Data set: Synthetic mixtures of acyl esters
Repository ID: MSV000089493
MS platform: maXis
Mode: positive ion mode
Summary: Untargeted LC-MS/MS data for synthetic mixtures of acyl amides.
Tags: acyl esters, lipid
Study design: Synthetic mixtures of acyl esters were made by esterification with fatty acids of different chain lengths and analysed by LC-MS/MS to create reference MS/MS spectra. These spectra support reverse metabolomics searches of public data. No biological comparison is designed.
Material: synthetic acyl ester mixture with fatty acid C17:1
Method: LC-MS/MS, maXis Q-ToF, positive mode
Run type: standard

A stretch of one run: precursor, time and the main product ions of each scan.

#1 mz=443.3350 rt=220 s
247.204  28
253.143  5
443.334  100

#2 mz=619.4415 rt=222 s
204.969  2
248.918  3
267.941  3
269.941  4
274.935  2
287.938  3
289.945  6
290.921  3
291.942  5
311.950  3
327.147  3
329.955  4
331.955  6
333.948  4
349.963  3
351.961  10
352.945  3
353.954  3
373.965  5
393.971  23
395.971  3
413.978  16
414.971  3
415.973  13
455.989  18
457.981  7
475.992  23
477.989  37
478.993  6
494.006  3
495.994  3
540.006  100
541.007  7
558.018  31
559.014  3
619.437  91

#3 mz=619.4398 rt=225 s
247.933  4
267.940  3
269.941  6
287.944  4
289.942  9
290.922  3
291.937  4
309.948  3
329.957  5
331.955  9
332.938  2
349.962  2
351.961  11
352.941  2
353.954  5
354.935  3
373.966  3
391.980  3
393.970  22
395.966  3
413.976  11
415.972  15
416.952  3
435.985  3
455.987  22
457.982  4
475.993  18
477.989  45
478.978  6
494.004  3
540.007  100
541.008  11
558.017  27
559.008  7
602.034  3
619.439  59

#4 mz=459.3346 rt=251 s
389.294  3
457.350  100

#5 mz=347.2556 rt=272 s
305.208  20
306.207  5
347.254  100

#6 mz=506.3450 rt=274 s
209.080  4
219.215  3
237.222  3
251.090  3
255.230  5
304.225  5
329.202  9
330.205  4
332.220  5
378.298  9
415.247  3
431.347  3
432.275  61
433.274  20
434.281  5
503.294  3
506.345  100

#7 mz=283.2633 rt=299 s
149.131  100
150.136  19
153.130  31
163.148  20
167.144  18
177.165  26
181.155  15
191.180  25
195.178  10
200.203  10
205.190  9
223.203  9
247.243  41

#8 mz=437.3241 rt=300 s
197.085  3
209.081  8
225.146  8
239.160  9
253.180  6
265.105  3
266.095  3
267.120  4
277.177  3
293.135  3
324.245  4
435.210  5
435.312  3
437.323  100

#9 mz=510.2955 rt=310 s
247.206  2
304.225  3
346.271  10
347.273  2
372.247  2
377.267  1
432.271  21
433.274  6
474.319  100
475.322  29
476.328  4

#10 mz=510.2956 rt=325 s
247.208  1
304.224  3
346.272  11
347.275  2
372.249  2
432.271  25
433.274  9
456.304  1
474.319  100
475.322  32
476.324  7

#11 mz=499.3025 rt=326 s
171.005  2
189.016  12
190.019  2
195.100  1
197.113  3
239.160  19
240.161  2
247.205  11
248.206  2
251.086  1
290.216  1
301.142  12
302.153  2
309.169  1
325.199  2
345.130  5
367.171  1
387.178  15
388.183  3
389.184  2
392.279  2
457.256  22
458.258  9
459.273  2
461.332  2
496.588  2
499.303  100

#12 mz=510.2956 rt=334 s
159.091  1
165.051  1
239.089  1
241.046  5
242.049  1
249.104  1
251.128  1
304.229  3
307.150  2
321.173  1
324.287  4
340.199  2
342.197  1
346.223  1
346.273  13
347.276  3
382.248  10
383.249  1
384.245  3
385.250  1
412.192  1
432.273  2
433.272  1
454.231  1
468.250  25
469.254  6
470.246  8
471.255  2
474.321  4
475.323  1
508.281  1
508.591  1
510.295  100
